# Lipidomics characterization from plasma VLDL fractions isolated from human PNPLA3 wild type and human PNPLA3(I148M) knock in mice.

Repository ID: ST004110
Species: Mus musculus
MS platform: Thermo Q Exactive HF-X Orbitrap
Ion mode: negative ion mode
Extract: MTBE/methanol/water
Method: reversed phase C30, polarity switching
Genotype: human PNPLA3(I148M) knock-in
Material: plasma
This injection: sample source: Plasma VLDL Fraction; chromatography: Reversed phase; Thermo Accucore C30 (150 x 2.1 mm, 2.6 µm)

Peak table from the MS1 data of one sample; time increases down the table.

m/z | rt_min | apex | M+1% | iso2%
426.985 | 22.70 | 1.0e5 | - | -
224.966 | 22.71 | 2.0e5 | - | -
891.875 | 22.71 | 2.0e5 | - | -
525.471 | 22.71 | 1.3e5 | - | -
501.441 | 22.71 | 8.9e4 | - | -
508.894 | 22.71 | 8.7e4 | - | -
692.702 | 22.71 | 8.6e4 | - | -
654.611 | 22.71 | 8.6e4 | - | -
536.885 | 22.71 | 8.3e4 | - | -
664.671 | 22.73 | 1.9e5 | - | -
454.436 | 22.73 | 1.6e5 | - | -
384.950 | 22.73 | 1.5e5 | - | -
237.088 | 22.73 | 1.2e5 | - | -
249.214 | 22.73 | 1.1e5 | - | -
737.703 | 22.73 | 1.1e5 | - | -
213.099 | 22.73 | 1.1e5 | - | -
300.132 | 22.73 | 9.7e4 | - | -
429.136 | 22.73 | 9.6e4 | - | -
361.148 | 22.73 | 9.5e4 | - | -
744.599 | 22.73 | 9.2e4 | - | -
607.605 | 22.74 | 2.3e5 | - | -
1028.871 | 22.74 | 2.1e5 | 61 | -
469.914 | 22.74 | 1.8e5 | - | -
578.870 | 22.74 | 1.7e5 | - | -
736.586 | 22.74 | 1.5e5 | 59 | -
470.973 | 22.74 | 1.4e5 | - | -
693.679 | 22.74 | 1.2e5 | - | -
427.156 | 22.74 | 1.1e5 | - | -
323.036 | 22.74 | 9.3e4 | - | -
315.143 | 22.74 | 9.1e4 | - | -
428.102 | 22.76 | 2.2e5 | - | -
300.082 | 22.76 | 2.2e5 | - | -
707.693 | 22.76 | 2.2e5 | 62 | -
510.882 | 22.76 | 2.1e5 | - | -
397.369 | 22.76 | 2.1e5 | - | -
385.939 | 22.76 | 2.1e5 | - | -
204.970 | 22.76 | 2.1e5 | - | -
691.699 | 22.76 | 2.1e5 | - | -
567.537 | 22.76 | 2.1e5 | - | -
386.130 | 22.76 | 1.8e5 | - | -
439.889 | 22.76 | 1.7e5 | - | -
535.936 | 22.76 | 1.7e5 | - | -
321.944 | 22.76 | 1.7e5 | - | -
489.930 | 22.76 | 1.6e5 | - | -
308.916 | 22.76 | 1.6e5 | - | -
278.111 | 22.76 | 1.6e5 | - | -
293.103 | 22.76 | 1.6e5 | - | -
763.756 | 22.76 | 1.5e5 | - | -
665.648 | 22.76 | 1.5e5 | - | -
402.985 | 22.76 | 1.4e5 | - | -
255.110 | 22.76 | 1.4e5 | - | -
468.897 | 22.76 | 1.3e5 | - | -
400.910 | 22.76 | 1.3e5 | - | -
304.127 | 22.76 | 1.3e5 | - | -
789.809 | 22.76 | 1.3e5 | - | -
402.885 | 22.76 | 1.2e5 | - | -
553.503 | 22.76 | 1.0e5 | - | -
497.440 | 22.76 | 1.0e5 | - | -
212.911 | 22.76 | 9.3e4 | - | -
314.109 | 22.77 | 2.3e5 | - | -
301.116 | 22.77 | 2.2e5 | - | -
310.931 | 22.77 | 2.2e5 | - | -
264.935 | 22.77 | 2.2e5 | - | -
333.939 | 22.77 | 2.2e5 | - | -
367.907 | 22.77 | 2.1e5 | - | -
414.125 | 22.77 | 2.1e5 | - | -
735.725 | 22.77 | 1.9e5 | 52 | -
265.951 | 22.77 | 1.9e5 | - | -
623.600 | 22.77 | 1.9e5 | - | -
401.926 | 22.77 | 1.9e5 | - | -
253.089 | 22.77 | 1.9e5 | - | -
705.714 | 22.77 | 1.9e5 | 68 | -
294.953 | 22.77 | 1.7e5 | - | -
446.906 | 22.77 | 1.7e5 | - | -
218.078 | 22.77 | 1.6e5 | - | -
371.902 | 22.77 | 1.6e5 | - | -
296.891 | 22.77 | 1.5e5 | - | -
301.077 | 22.77 | 1.5e5 | - | -
249.150 | 22.77 | 1.4e5 | - | -
385.135 | 22.77 | 1.4e5 | - | -
719.731 | 22.77 | 1.4e5 | - | -
371.169 | 22.77 | 1.4e5 | - | -
244.107 | 22.77 | 1.3e5 | - | -
262.124 | 22.77 | 1.3e5 | - | -
341.108 | 22.77 | 1.3e5 | - | -
342.054 | 22.77 | 1.3e5 | - | -
383.354 | 22.77 | 1.2e5 | - | -
622.624 | 22.77 | 1.2e5 | - | -
484.446 | 22.77 | 1.2e5 | - | -
267.010 | 22.77 | 1.2e5 | - | -
393.130 | 22.77 | 1.1e5 | - | -
375.152 | 22.77 | 1.0e5 | - | -
557.917 | 22.77 | 1.0e5 | - | -
817.841 | 22.77 | 1.0e5 | - | -
355.125 | 22.77 | 9.7e4 | - | -
444.892 | 22.77 | 9.0e4 | - | -
819.819 | 22.77 | 8.7e4 | - | -
457.920 | 22.77 | 8.5e4 | - | -
213.056 | 22.77 | 8.0e4 | - | -
334.998 | 22.78 | 2.2e5 | - | -
292.090 | 22.78 | 2.1e5 | - | -
327.093 | 22.78 | 1.8e5 | - | -
421.943 | 22.78 | 1.7e5 | - | -
343.926 | 22.78 | 1.6e5 | - | -
702.589 | 22.78 | 1.6e5 | - | -
400.109 | 22.78 | 1.5e5 | - | -
727.601 | 22.78 | 1.5e5 | - | -
747.762 | 22.78 | 1.4e5 | - | -
414.985 | 22.78 | 1.3e5 | - | -
435.895 | 22.78 | 1.2e5 | - | -
264.095 | 22.78 | 1.2e5 | - | -
362.942 | 22.78 | 1.1e5 | - | -
294.098 | 22.78 | 1.0e5 | - | -
240.929 | 22.78 | 9.1e4 | - | -
387.114 | 22.78 | 8.2e4 | - | -
242.176 | 22.80 | 2.1e5 | - | -
455.411 | 22.80 | 1.9e5 | - | -
733.746 | 22.80 | 1.3e5 | - | -
329.158 | 22.80 | 1.1e5 | - | -
258.121 | 22.80 | 1.1e5 | - | -
208.049 | 22.80 | 8.7e4 | - | -
341.159 | 22.80 | 8.4e4 | - | -
486.952 | 22.80 | 7.7e4 | - | -
262.990 | 22.81 | 1.6e5 | - | -
273.121 | 22.81 | 1.4e5 | - | -
652.634 | 22.81 | 1.2e5 | - | -
496.482 | 22.83 | 1.4e5 | - | -
568.540 | 22.83 | 1.0e5 | - | -
472.408 | 22.83 | 8.6e4 | - | -
303.132 | 22.83 | 8.0e4 | - | -
286.116 | 22.84 | 1.1e5 | - | -
556.871 | 22.86 | 9.2e4 | - | -
371.292 | 22.86 | 7.0e4 | - | -
249.010 | 22.87 | 1.5e5 | - | -
542.855 | 22.87 | 1.3e5 | - | -
315.104 | 22.87 | 8.7e4 | - | -
854.961 | 22.89 | 1.1e5 | - | -
737.703 | 22.89 | 1.1e5 | - | -
466.945 | 22.90 | 1.0e5 | - | -
584.841 | 22.90 | 1.0e5 | - | -
588.836 | 22.92 | 1.0e5 | - | -
249.023 | 22.92 | 1.0e5 | - | -
304.127 | 22.92 | 9.6e4 | - | -
492.856 | 22.93 | 1.1e5 | - | -
735.724 | 22.93 | 1.1e5 | - | -
250.981 | 22.93 | 1.1e5 | - | -
213.099 | 22.93 | 9.7e4 | - | -
460.891 | 22.93 | 9.6e4 | - | -
224.970 | 22.95 | 1.5e5 | - | -
892.878 | 22.95 | 1.3e5 | - | -
506.873 | 22.98 | 9.3e4 | - | -
456.415 | 22.98 | 6.7e4 | - | -
544.967 | 22.99 | 1.1e5 | - | -
744.599 | 22.99 | 9.4e4 | - | -
1011.872 | 22.99 | 9.0e4 | - | -
725.692 | 22.99 | 8.8e4 | - | -
490.859 | 22.99 | 8.1e4 | - | -
277.144 | 22.99 | 6.2e4 | - | -
246.121 | 23.00 | 1.2e5 | - | -
765.733 | 23.00 | 1.2e5 | - | -
650.655 | 23.00 | 9.7e4 | - | -
208.049 | 23.00 | 6.6e4 | - | -
578.870 | 23.02 | 8.8e4 | - | -
719.730 | 23.02 | 8.4e4 | - | -
341.108 | 23.02 | 7.5e4 | - | -
258.122 | 23.04 | 7.4e4 | - | -
301.524 | 23.05 | 1.0e5 | - | -
229.916 | 23.05 | 8.7e4 | - | -
570.891 | 23.05 | 6.9e4 | - | -
317.966 | 23.07 | 9.5e4 | - | -
538.529 | 23.07 | 9.4e4 | - | -
613.566 | 23.08 | 8.9e4 | - | -
947.937 | 23.08 | 7.7e4 | - | -
262.075 | 23.10 | 1.1e5 | - | -
264.934 | 23.10 | 1.0e5 | - | -
457.168 | 23.11 | 8.5e4 | - | -
257.126 | 23.13 | 1.3e5 | - | -
243.117 | 23.13 | 9.5e4 | - | -
429.357 | 23.13 | 9.0e4 | - | -
584.842 | 23.13 | 6.0e4 | - | -
681.640 | 23.14 | 1.5e5 | - | -
208.073 | 23.14 | 8.0e4 | - | -
467.948 | 23.14 | 7.8e4 | - | -
504.880 | 23.14 | 6.5e4 | - | -
470.913 | 23.16 | 9.1e4 | - | -
427.157 | 23.16 | 8.2e4 | - | -
544.968 | 23.17 | 1.1e5 | - | -
253.089 | 23.17 | 8.8e4 | - | -
765.733 | 23.17 | 8.6e4 | - | -
548.883 | 23.17 | 8.4e4 | - | -
462.323 | 23.17 | 7.2e4 | - | -
224.999 | 23.19 | 9.5e4 | - | -
231.049 | 23.19 | 7.5e4 | - | -
458.895 | 23.20 | 1.2e5 | - | -
329.158 | 23.20 | 1.2e5 | - | -
613.567 | 23.20 | 1.1e5 | - | -
265.148 | 23.20 | 8.5e4 | - | -
836.815 | 23.22 | 1.5e5 | - | -
230.042 | 23.22 | 9.4e4 | - | -
227.115 | 23.22 | 5.9e4 | - | -
248.731 | 23.23 | 1.8e5 | - | -
225.897 | 23.23 | 1.0e5 | - | -
725.695 | 23.23 | 1.0e5 | - | -
249.150 | 23.24 | 1.1e5 | - | -
682.644 | 23.24 | 7.7e4 | - | -
239.130 | 23.24 | 7.6e4 | - | -
243.060 | 23.26 | 9.8e4 | - | -
753.724 | 23.26 | 9.5e4 | - | -
501.441 | 23.26 | 6.9e4 | - | -
262.075 | 23.28 | 1.3e5 | - | -
200.919 | 23.28 | 9.9e4 | - | -
494.971 | 23.28 | 9.0e4 | - | -
572.888 | 23.28 | 8.2e4 | - | -
383.354 | 23.28 | 8.1e4 | - | -
838.949 | 23.29 | 1.0e5 | - | -
429.358 | 23.29 | 8.9e4 | - | -
224.965 | 23.31 | 2.0e5 | - | -
506.873 | 23.31 | 9.4e4 | - | -
426.404 | 23.31 | 7.1e4 | - | -
289.201 | 23.31 | 7.1e4 | - | -
229.937 | 23.31 | 6.9e4 | - | -
737.704 | 23.32 | 8.9e4 | - | -
258.121 | 23.32 | 8.3e4 | - | -
428.964 | 23.33 | 2.3e5 | - | -
315.082 | 23.33 | 1.1e5 | - | -
702.588 | 23.33 | 9.9e4 | - | -
669.630 | 23.33 | 9.6e4 | - | -
484.447 | 23.33 | 8.7e4 | - | -
294.953 | 23.33 | 7.5e4 | - | -
482.958 | 23.35 | 1.7e5 | - | -
613.566 | 23.35 | 1.0e5 | - | -
315.104 | 23.35 | 9.1e4 | - | -
490.859 | 23.35 | 9.0e4 | - | -
598.549 | 23.37 | 1.4e5 | - | -
595.569 | 23.37 | 1.0e5 | - | -
584.842 | 23.37 | 9.6e4 | - | -
763.757 | 23.37 | 8.2e4 | - | -
253.089 | 23.38 | 1.1e5 | - | -
386.130 | 23.38 | 1.1e5 | - | -
736.587 | 23.38 | 1.0e5 | - | -
264.934 | 23.39 | 1.0e5 | - | -
821.796 | 23.39 | 9.5e4 | - | -
524.514 | 23.39 | 8.5e4 | - | -
586.838 | 23.41 | 1.3e5 | - | -
429.357 | 23.41 | 1.1e5 | - | -
249.219 | 23.41 | 1.1e5 | - | -
510.882 | 23.41 | 1.1e5 | - | -
286.027 | 23.41 | 6.7e4 | - | -
262.989 | 23.42 | 1.1e5 | - | -
231.049 | 23.42 | 8.7e4 | - | -
225.897 | 23.44 | 9.4e4 | - | -
494.853 | 23.44 | 8.8e4 | - | -
331.113 | 23.44 | 7.7e4 | - | -
237.088 | 23.45 | 9.6e4 | - | -
248.830 | 23.45 | 9.4e4 | - | -
215.128 | 23.45 | 8.9e4 | - | -
719.587 | 23.45 | 8.3e4 | - | -
208.073 | 23.45 | 8.3e4 | - | -
544.967 | 23.45 | 7.5e4 | - | -
315.082 | 23.47 | 1.1e5 | - | -
371.292 | 23.47 | 6.7e4 | - | -
727.601 | 23.48 | 8.0e4 | - | -
386.130 | 23.50 | 1.2e5 | - | -
301.526 | 23.51 | 8.1e4 | - | -
229.916 | 23.51 | 6.8e4 | - | -
538.530 | 23.51 | 6.6e4 | - | -
229.181 | 23.51 | 5.5e4 | - | -
651.631 | 23.53 | 1.5e5 | - | -
224.971 | 23.53 | 1.0e5 | - | -
239.129 | 23.53 | 9.6e4 | - | -
453.136 | 23.53 | 8.1e4 | - | -
383.354 | 23.54 | 1.0e5 | - | -
371.169 | 23.54 | 9.3e4 | - | -
200.919 | 23.54 | 8.2e4 | - | -
400.109 | 23.54 | 6.6e4 | - | -
496.483 | 23.56 | 9.6e4 | - | -
649.653 | 23.56 | 7.7e4 | - | -
514.455 | 23.57 | 1.8e5 | - | -
864.847 | 23.57 | 1.4e5 | - | -
286.116 | 23.57 | 9.6e4 | - | -
691.698 | 23.57 | 8.6e4 | - | -
301.077 | 23.57 | 8.0e4 | - | -
791.787 | 23.57 | 7.1e4 | - | -
344.091 | 23.59 | 1.2e5 | - | -
508.894 | 23.59 | 1.1e5 | - | -
213.099 | 23.59 | 8.2e4 | - | -
202.918 | 23.59 | 7.6e4 | - | -
229.937 | 23.59 | 6.1e4 | - | -
440.420 | 23.60 | 1.2e5 | - | -
221.154 | 23.60 | 9.9e4 | - | -
331.113 | 23.60 | 8.3e4 | - | -
201.149 | 23.60 | 7.5e4 | - | -
224.968 | 23.62 | 1.8e5 | - | -
679.663 | 23.62 | 8.5e4 | - | -
329.159 | 23.65 | 1.1e5 | - | -
248.827 | 23.65 | 1.1e5 | - | -
427.157 | 23.65 | 7.8e4 | - | -
736.586 | 23.66 | 1.2e5 | - | -
426.404 | 23.66 | 9.1e4 | - | -
534.867 | 23.66 | 8.9e4 | - | -
277.144 | 23.66 | 7.0e4 | - | -
262.075 | 23.68 | 1.6e5 | - | -
570.517 | 23.68 | 1.6e5 | - | -
486.423 | 23.69 | 1.5e5 | - | -
486.952 | 23.69 | 1.0e5 | - | -
705.715 | 23.69 | 8.6e4 | - | -
494.853 | 23.69 | 8.3e4 | - | -
229.916 | 23.69 | 8.1e4 | - | -
310.931 | 23.72 | 1.4e5 | - | -
468.451 | 23.72 | 1.2e5 | - | -
362.876 | 23.72 | 1.2e5 | - | -
719.587 | 23.72 | 1.2e5 | - | -
641.598 | 23.72 | 9.0e4 | - | -
494.971 | 23.72 | 8.9e4 | - | -
735.726 | 23.72 | 7.6e4 | - | -
230.042 | 23.73 | 9.0e4 | - | -
535.935 | 23.73 | 8.9e4 | - | -
331.113 | 23.75 | 1.2e5 | - | -
702.589 | 23.75 | 1.2e5 | - | -
556.871 | 23.75 | 9.2e4 | - | -
213.099 | 23.75 | 7.5e4 | - | -
919.906 | 23.77 | 1.4e5 | - | -
315.103 | 23.77 | 1.0e5 | - | -
429.357 | 23.77 | 8.2e4 | - | -
249.150 | 23.78 | 1.2e5 | - | -
697.660 | 23.78 | 8.1e4 | - | -
595.569 | 23.79 | 1.3e5 | - | -
691.699 | 23.79 | 9.9e4 | - | -
504.878 | 23.79 | 7.9e4 | - | -
384.083 | 23.79 | 7.1e4 | - | -
525.471 | 23.81 | 1.1e5 | - | -
399.150 | 23.81 | 1.0e5 | - | -
588.835 | 23.81 | 7.8e4 | - | -
920.908 | 23.82 | 1.0e5 | - | -
719.730 | 23.82 | 9.0e4 | - | -
317.966 | 23.82 | 8.2e4 | - | -
378.919 | 23.84 | 9.3e4 | - | -
524.513 | 23.84 | 7.7e4 | - | -
208.073 | 23.84 | 7.6e4 | - | -
492.856 | 23.85 | 1.3e5 | - | -
333.938 | 23.85 | 1.0e5 | - | -
421.942 | 23.85 | 1.0e5 | - | -
427.157 | 23.85 | 6.5e4 | - | -
286.116 | 23.85 | 5.8e4 | - | -
613.567 | 23.87 | 1.4e5 | - | -
400.109 | 23.87 | 1.2e5 | - | -
497.440 | 23.87 | 9.7e4 | - | -
213.055 | 23.87 | 6.9e4 | - | -
314.109 | 23.88 | 1.2e5 | - | -
221.154 | 23.88 | 1.1e5 | - | -
239.129 | 23.88 | 7.3e4 | - | -
496.483 | 23.90 | 1.3e5 | - | -
891.875 | 23.91 | 1.5e5 | 65 | -
262.124 | 23.91 | 1.3e5 | - | -
426.985 | 23.91 | 1.2e5 | - | -
304.127 | 23.91 | 8.9e4 | - | -
737.583 | 23.91 | 8.6e4 | - | -
470.913 | 23.91 | 8.1e4 | - | -
224.971 | 23.93 | 1.8e5 | - | -
607.605 | 23.93 | 1.0e5 | - | -
501.441 | 23.93 | 9.4e4 | - | -
705.715 | 23.93 | 7.3e4 | - | -
733.745 | 23.94 | 7.7e4 | - | -
626.580 | 23.95 | 1.2e5 | - | -
331.113 | 23.95 | 9.4e4 | - | -
257.126 | 23.97 | 1.2e5 | - | -
467.948 | 23.97 | 1.1e5 | - | -
375.164 | 23.97 | 1.0e5 | - | -
267.011 | 23.97 | 9.7e4 | - | -
568.891 | 23.97 | 9.3e4 | - | -
384.084 | 23.97 | 9.2e4 | - | -
525.471 | 23.98 | 1.0e5 | - | -
529.472 | 24.00 | 1.6e5 | - | -
472.936 | 24.00 | 1.1e5 | - | -
578.870 | 24.00 | 9.8e4 | - | -
248.827 | 24.00 | 9.1e4 | - | -
229.916 | 24.00 | 8.6e4 | - | -
215.128 | 24.00 | 7.0e4 | - | -
570.890 | 24.01 | 7.2e4 | - | -
402.985 | 24.01 | 6.9e4 | - | -
494.853 | 24.01 | 6.6e4 | - | -
264.934 | 24.03 | 1.3e5 | - | -
765.734 | 24.03 | 1.1e5 | - | -
623.600 | 24.04 | 1.2e5 | - | -
486.952 | 24.04 | 1.1e5 | - | -
399.960 | 24.04 | 1.1e5 | - | -
249.219 | 24.04 | 1.0e5 | - | -
253.089 | 24.04 | 1.0e5 | - | -
250.160 | 24.04 | 9.7e4 | - | -
249.023 | 24.06 | 1.1e5 | - | -
443.374 | 24.06 | 9.1e4 | - | -
292.090 | 24.07 | 1.3e5 | - | -
557.835 | 24.07 | 1.2e5 | - | -
669.629 | 24.07 | 8.6e4 | - | -
262.075 | 24.09 | 1.3e5 | - | -
249.150 | 24.09 | 1.1e5 | - | -
975.969 | 24.09 | 1.0e5 | - | -
679.662 | 24.09 | 1.0e5 | - | -
651.631 | 24.09 | 8.6e4 | - | -
724.874 | 24.09 | 7.0e4 | - | -
